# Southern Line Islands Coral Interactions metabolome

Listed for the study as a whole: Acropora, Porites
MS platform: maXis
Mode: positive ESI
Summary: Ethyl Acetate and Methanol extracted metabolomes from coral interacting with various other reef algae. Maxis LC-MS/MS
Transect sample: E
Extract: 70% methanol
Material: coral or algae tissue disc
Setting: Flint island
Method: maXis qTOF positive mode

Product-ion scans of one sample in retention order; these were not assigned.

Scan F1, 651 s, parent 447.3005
strong (>30%): 445.3637 445.2605 445.2105 399.2386 361.2855 359.2644 345.1831 333.2700 329.1878 273.1690 263.1826 223.0663 207.0942
medium (5-30%): 221.0792 165.0508 151.1109 137.0627 106.9456

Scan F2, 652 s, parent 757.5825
strong (>30%): 755.6908 754.6146 659.6757 645.4470 585.4717 529.4153 527.4296 499.3555 494.5918 433.2703 413.2085 367.2938 355.0630 267.1523 265.0711 237.1021 193.0839 178.0559

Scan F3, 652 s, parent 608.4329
strong (>30%): 605.4121 605.3632 605.0646 575.5216 541.2544 540.3427 516.5438 495.5602 394.4202 351.1685 293.1423 236.1347 223.0953 158.1060 153.1602 149.1279 133.1044 129.0825

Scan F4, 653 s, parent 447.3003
strong (>30%): 445.3619 445.3336 445.3204 445.2791 445.2500 416.2763 387.2955 359.3383 317.1946 306.1364 303.1871 213.0500 211.0965 177.1062 124.0514 123.0470 113.0227 101.0656

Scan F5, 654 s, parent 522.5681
strong (>30%): 522.5641
medium (5-30%): 520.5765 519.8409 519.4878 506.5612 462.2966 457.3246 456.2896 380.3961 360.7772 347.2147 282.3134 254.2808 221.0753 193.1971 137.1343 123.0779 111.1180

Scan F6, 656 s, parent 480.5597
strong (>30%): 478.3260 478.2821 477.2772 421.3337 336.1328 334.2744 318.1959 286.3110 263.1739 257.2573 254.2836 254.1254 241.1104 237.1402 237.1126 199.0824 193.0822 116.0534

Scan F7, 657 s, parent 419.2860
strong (>30%): 417.3775 417.3091 417.2754 416.3928 370.4265 361.2531 359.1898 351.1928 279.1162 237.1157 221.2070 206.0848 192.0686 185.1156 159.1171 153.0576 140.1183 123.0545

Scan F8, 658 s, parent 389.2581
strong (>30%): 389.2549
medium (5-30%): 387.2361 387.2221 387.2140 374.2207 341.1939 333.2380 333.1646 304.2261 298.7315 211.1123 197.1103 193.0850 185.1047 178.9823 167.0670 163.0671 123.0478

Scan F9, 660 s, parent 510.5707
strong (>30%): 508.5798 508.3361 507.3371 286.3096 254.2822 111.1225 106.9516
medium (5-30%): 507.3287 492.5447 449.2580 389.3345 372.1663 284.3039 282.3144 253.2527 170.9657 149.1306 111.0806

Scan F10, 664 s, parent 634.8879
strong (>30%): 226.9517
medium (5-30%): 633.3817 632.4717 573.5054 380.2773 362.9225 333.2045 307.1553 300.9146 294.9348 284.1288 233.1051 232.1004 215.0338 183.0278 158.9669 144.0560 136.1113

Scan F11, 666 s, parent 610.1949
strong (>30%): 418.9951 357.0680 356.0724 355.0719 299.0648 285.0129 281.0509 239.0987 221.0836
medium (5-30%): 416.0286 400.9827 326.9706 286.0121 267.0013 240.0960 226.9503 148.0657 147.0632

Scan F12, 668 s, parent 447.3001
strong (>30%): 445.3580 445.2974 178.9915
medium (5-30%): 445.2585 445.2154 429.2787 401.2850 387.9497 377.2656 377.1592 293.0612 278.1486 277.1404 263.1667 241.0479 234.1149 173.0252 147.0767

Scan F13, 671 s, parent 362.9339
strong (>30%): 361.2720 361.2302 226.9515 158.9651
medium (5-30%): 361.3497 361.2209 361.1598 305.2120 304.2219 293.1329 291.2210 279.1520 263.0925 250.1963 239.1175 209.0780 181.0835 97.0215

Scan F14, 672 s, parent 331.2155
strong (>30%): 329.1991 313.9284 285.1635 240.2727 240.1315 237.1124 217.1172 208.0953 173.0989 159.0742 151.8656 137.1071 135.1056 123.0853 121.9639 121.0994 113.1291 96.9903

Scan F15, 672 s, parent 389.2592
strong (>30%): 387.2943 387.1888 373.2047 372.2211 341.2090 331.1862 320.3436 319.2296 304.2328 299.2131 210.9560 207.1403 206.0875 191.1840 184.8907 126.0261 122.1024 114.1241

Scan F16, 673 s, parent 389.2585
strong (>30%): 387.3831 387.2430 387.1891 359.6732 305.9090 283.1477 273.1831 255.1593 243.0678 234.1311 220.1369 209.1133 184.9885 165.1638 153.0898 149.0144 123.0480 68.9286

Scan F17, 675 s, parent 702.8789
strong (>30%): 226.9526
medium (5-30%): 700.6473 699.5851 699.4778 494.5547 487.3820 462.2840 430.9116 396.9200 375.3223 362.9234 350.1607 333.1832 291.0278 286.1508 190.1186 158.9637 124.0831

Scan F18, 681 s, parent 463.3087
strong (>30%): 461.3166 461.2453 460.4338 429.2494 405.2934 405.2249 390.2616 389.2954 377.1907 358.1969 329.1907 292.2675 251.1286 237.1055 225.1695 221.1102 193.0897 179.0695

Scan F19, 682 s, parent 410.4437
strong (>30%): 186.1850 158.1532
medium (5-30%): 408.2670 377.3048 370.1024 343.2162 292.2295 270.3201 270.1860 224.0683 223.0929 179.0638 172.1657 159.1562 151.1103 142.1223 141.9539 123.0439

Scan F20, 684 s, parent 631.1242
strong (>30%): 226.9518
medium (5-30%): 629.5634 629.5183 629.4218 629.3813 629.0773 628.4160 476.7793 473.2353 387.3262 358.1559 289.2437 236.1669 221.2030 158.9628 153.0496 144.0725 136.0484

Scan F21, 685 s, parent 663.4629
strong (>30%): 661.5609 661.4798 661.4081 661.3764 608.3895 607.3908 552.3354 551.4913 551.3300 495.2675 387.1784 374.2702 361.2744 309.0771 294.1018 287.0485 237.1184 163.0777

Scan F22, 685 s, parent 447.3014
strong (>30%): 445.3665 445.3283 445.2846 420.4434 411.2058 387.2797 368.8264 353.2299 311.1590 301.2095 251.1198 235.1060 193.0874 177.1628
medium (5-30%): 429.2794 391.3132 333.1722 176.0598

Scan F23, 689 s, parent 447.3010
strong (>30%): 445.3666 445.3578 445.3291 445.2452 444.3684 190.9812 188.8993
medium (5-30%): 445.2818 431.2383 431.1722 387.2950 359.2664 350.8174 249.1100 236.1276 195.0594 180.0843 147.0898

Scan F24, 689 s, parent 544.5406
strong (>30%): 542.4980 542.3248 541.4113 487.8149 487.3183 472.3989 441.7417 433.2784 347.1811 306.1848 281.1258 251.2409 247.2034 225.1106 193.0834 149.1316 136.0494 135.0033

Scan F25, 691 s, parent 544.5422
strong (>30%): 541.4887 541.4385 541.2546 520.6685 485.3695 483.4815 476.3213 432.7855 411.2498 387.2077 321.1755 303.1970 290.2250 277.0826 226.9557 178.9883 123.0770 117.0863

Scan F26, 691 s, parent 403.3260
strong (>30%): 401.2964 401.2810 401.2668 401.2121 317.2075 313.2002 303.1832 289.1038 283.2687 266.1472 255.1711 248.1368 215.0905 183.1366 181.0766 165.0568 139.0723 137.0611

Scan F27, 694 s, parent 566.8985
strong (>30%): 226.9518 158.9653
medium (5-30%): 565.3592 565.3267 564.3763 563.3759 453.4323 359.3704 289.2886 265.1338 262.1832 228.9627 227.9501 225.1522 221.8880 193.0795 153.0919 139.0791

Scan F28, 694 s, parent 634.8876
strong (>30%): 226.9516
medium (5-30%): 633.3411 632.5783 632.4632 631.3075 615.4411 599.9326 599.5378 497.3759 430.2903 367.1008 361.2820 283.2508 225.0785 219.2130 158.9646 90.9826 81.9271

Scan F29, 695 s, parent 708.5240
strong (>30%): 705.5145 704.5081 664.4517 663.4464 608.3922 607.3906 551.3276 137.0577
medium (5-30%): 706.4921 704.4131 671.4758 671.3624 606.2555 552.3371 494.6794 436.1091 245.1218 189.0894

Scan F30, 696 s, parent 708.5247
strong (>30%): 705.4752 664.4536 663.4472 607.3895 551.3361
medium (5-30%): 706.5151 705.5248 705.4363 704.5068 687.4694 665.4732 608.3832 606.9960 503.2287 462.2870 381.2088 233.0744 158.9608

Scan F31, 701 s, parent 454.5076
strong (>30%): 436.4854 404.3206 399.2915 389.1707 387.1151 385.2656 258.2751 254.9692 254.2848 250.1489 225.0771 182.9550 169.0842 153.0546 149.1355 145.0969 140.1154 119.0882

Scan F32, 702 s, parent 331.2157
strong (>30%): 329.1946 274.1795 273.1786 270.2718 263.1278 251.1729 250.3125 245.0846 235.1300 224.0272 217.1371 203.0609 187.1187 182.0918 173.0565 151.1526 132.0849 91.0545

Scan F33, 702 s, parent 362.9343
strong (>30%): 361.2677 361.2309 361.2009 158.9634
medium (5-30%): 360.2598 347.3010 328.9779 303.1518 275.1855 255.1376 249.1771 231.1067 226.9506 195.0973 169.0868 163.0799 138.9822 90.9792

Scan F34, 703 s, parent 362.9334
strong (>30%): 361.2718 361.2336 226.9536 158.9652
medium (5-30%): 361.3065 361.1586 360.2207 342.2833 333.1506 303.2304 303.2026 291.2249 286.0077 247.1711 234.1367 225.1165 165.0982 123.0477

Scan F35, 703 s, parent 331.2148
strong (>30%): 329.1923 273.1003 263.1220 228.0825 217.1025 187.2200 187.1356 176.0811 169.8671 164.0731 149.1286 125.1095 109.0675 107.0878

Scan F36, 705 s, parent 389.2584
strong (>30%): 389.2526
medium (5-30%): 387.2354 350.1008 333.2672 333.1727 321.1637 300.7508 299.1892 290.2139 274.2563 265.1277 256.0676 246.1054 195.0007 188.9780 184.9883 166.0883 123.0787

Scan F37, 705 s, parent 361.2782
strong (>30%): 359.2417 359.2011 313.1991 303.1960 303.1579 255.1575 238.1342 214.8621 189.0847 181.9957 158.9633 147.0458 122.0959 90.9808
medium (5-30%): 271.1488 241.0918 216.1068 197.1159

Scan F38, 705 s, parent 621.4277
strong (>30%): 619.4877 619.4004 619.3654 618.5992 618.5117 618.4551 591.8975 576.3798 563.3854 557.3265 497.7984 473.2720 307.1875 242.1034 213.0165 207.1379 192.0658 179.0995

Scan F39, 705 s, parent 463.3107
strong (>30%): 461.3580 461.2883 461.2766 444.2787 443.3489 401.3101 377.2724 349.1630 331.1631 329.2499 320.1194 261.1534 226.9509 207.1277 158.9614 139.0437 123.0406 97.0669

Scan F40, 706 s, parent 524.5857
strong (>30%): 522.5944
medium (5-30%): 521.5872 521.3056 506.5495 479.1353 436.2773 379.1497 377.2231 285.1268 282.3185 279.1531 254.2849 227.2869 179.1102 168.1854 147.0024 125.0562 121.1039

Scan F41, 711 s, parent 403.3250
strong (>30%): 403.3224 401.3232 401.2921 359.1638 345.2361 335.2069 329.1889 317.2029 305.1645 303.1512 286.2035 263.1161 219.1046 177.1049 165.0513 135.0087 120.0790 107.0448

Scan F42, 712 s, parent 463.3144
strong (>30%): 461.4485 461.3633 461.2825 461.2279 443.3493 425.2033 423.2561 363.2790 347.1748 337.1642 335.1520 316.1472 293.1303 195.1064 193.0863 163.1136 158.9612 137.1376

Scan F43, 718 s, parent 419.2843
strong (>30%): 419.2781 417.2889 417.2455 235.1329
medium (5-30%): 417.3406 399.2806 372.2428 371.2374 363.1939 359.2090 345.1898 331.1653 320.1501 285.1154 240.1307 219.0710 111.0805 111.0071

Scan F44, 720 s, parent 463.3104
strong (>30%): 463.3046 461.3598 461.2656
medium (5-30%): 461.3984 443.3564 332.1880 331.2672 321.2520 307.1483 207.1399 203.0951 195.1003 179.0682 175.0443 165.0890 153.0498 125.1226 125.0269

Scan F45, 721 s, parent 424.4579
strong (>30%): 408.1230 398.1926 387.1617 357.1467 351.1503 251.1222 251.0812 210.0716 193.1201 192.1009 183.1969 181.0805 172.1685 172.1230 123.0451 122.0646 121.0662 115.0377

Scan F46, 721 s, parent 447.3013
strong (>30%): 445.3501 445.2757 445.2617 445.2470 399.2418 387.2852 289.2539 122.0976
medium (5-30%): 388.1805 377.2262 375.2170 359.2545 359.1920 348.8046 295.1550 264.1358 188.9882 171.0957

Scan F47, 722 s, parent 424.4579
strong (>30%): 424.4521 172.1693
medium (5-30%): 421.3404 378.2692 364.1773 309.1465 297.1331 281.1673 256.2547 252.1232 246.9765 223.0958 210.2247 201.2019 200.2015 173.1665 121.1084 112.0118

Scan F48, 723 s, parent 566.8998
strong (>30%): 226.9529 158.9641
medium (5-30%): 565.3784 565.3508 564.3793 563.3794 524.3378 507.5751 506.5634 456.3108 428.9088 298.1847 227.9595 220.1395 210.0926 193.0877 172.1210 89.9849

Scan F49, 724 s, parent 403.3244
strong (>30%): 403.3186 401.2691 387.1866 360.0955 331.2040 317.2627 312.8609 271.8750 148.0563
medium (5-30%): 373.1745 337.1587 317.9047 293.0995 262.1835 193.0766 166.0754 150.0902 142.0615

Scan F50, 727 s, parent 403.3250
strong (>30%): 401.3096 401.2595 390.3209 390.2148 388.2946 356.1998 343.2033 317.2511 313.1920 308.2339 285.1392 251.1130 218.0590 193.0760 176.0780 171.0464 158.9609 125.0224

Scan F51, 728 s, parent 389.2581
strong (>30%): 387.2434 327.1261
medium (5-30%): 387.1318 323.1462 316.7524 303.2271 284.1629 260.0994 245.7932 245.1072 239.8387 234.1490 232.1433 207.0955 205.1116 194.1262 166.0267 130.1595

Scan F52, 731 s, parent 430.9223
strong (>30%): 158.9626
medium (5-30%): 429.3207 429.2544 429.2194 417.2274 401.2759 387.2355 386.1788 331.1852 328.1779 323.1087 319.1869 263.1046 247.1668 226.9531 193.0811 159.9885 123.1178

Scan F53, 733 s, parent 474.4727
strong (>30%): 472.3394 471.3465 417.2806 280.1965 180.0775 172.1145 135.0056 116.0518
medium (5-30%): 437.7855 415.2676 389.2594 332.1256 331.2158 275.1258 266.1612 233.1258 174.1419 116.0281

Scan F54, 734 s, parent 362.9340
strong (>30%): 361.2708 361.2298 361.1672 158.9642
medium (5-30%): 324.1686 320.2709 303.1886 303.1563 301.1566 293.0946 265.1328 261.1508 235.0899 229.0413 227.9583 226.9520 193.0840 165.0554

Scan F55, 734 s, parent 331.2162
strong (>30%): 327.2829 276.1169 273.1419 261.0684 197.1093 188.1407 186.0988 163.0695 121.0879 119.0861
medium (5-30%): 277.1729

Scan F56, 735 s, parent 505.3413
strong (>30%): 503.3969 503.3767 503.3162 256.3037
medium (5-30%): 499.6636 447.2834 441.3791 385.3002 373.1923 319.1933 298.1805 291.1427 269.3075 235.1270 233.1110 208.1034 193.0816 123.0435

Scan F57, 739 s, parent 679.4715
strong (>30%): 677.5057 663.4609 663.4491 608.3882 607.3849 551.3214 515.7037 495.2996 474.0932 405.1253 341.0209 325.2199 321.2017 292.9690 278.1815 273.1423 200.9591 125.1336

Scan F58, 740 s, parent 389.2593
strong (>30%): 387.2389 354.7521 344.7473 341.1830 335.1733 319.1441 283.9715 275.1553 268.1204 251.1216 239.1332 195.0311 188.9832 135.9026 131.0077 125.0582 124.1252 123.0440

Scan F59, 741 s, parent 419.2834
strong (>30%): 417.2832 417.2499 405.2384 401.2976 361.2859 355.2246 333.1940 321.1205 303.2025 249.1022 208.1066 181.0945 173.0857 169.0587 150.0998 132.9969 124.0853 121.1092

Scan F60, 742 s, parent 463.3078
strong (>30%): 463.3057
medium (5-30%): 461.3584 461.2741 460.3840 363.2899 358.4430 294.3272 259.1243 250.1746 248.1671 239.0819 233.1115 223.0874 207.1403 191.0629 161.0281 123.1184 118.0980
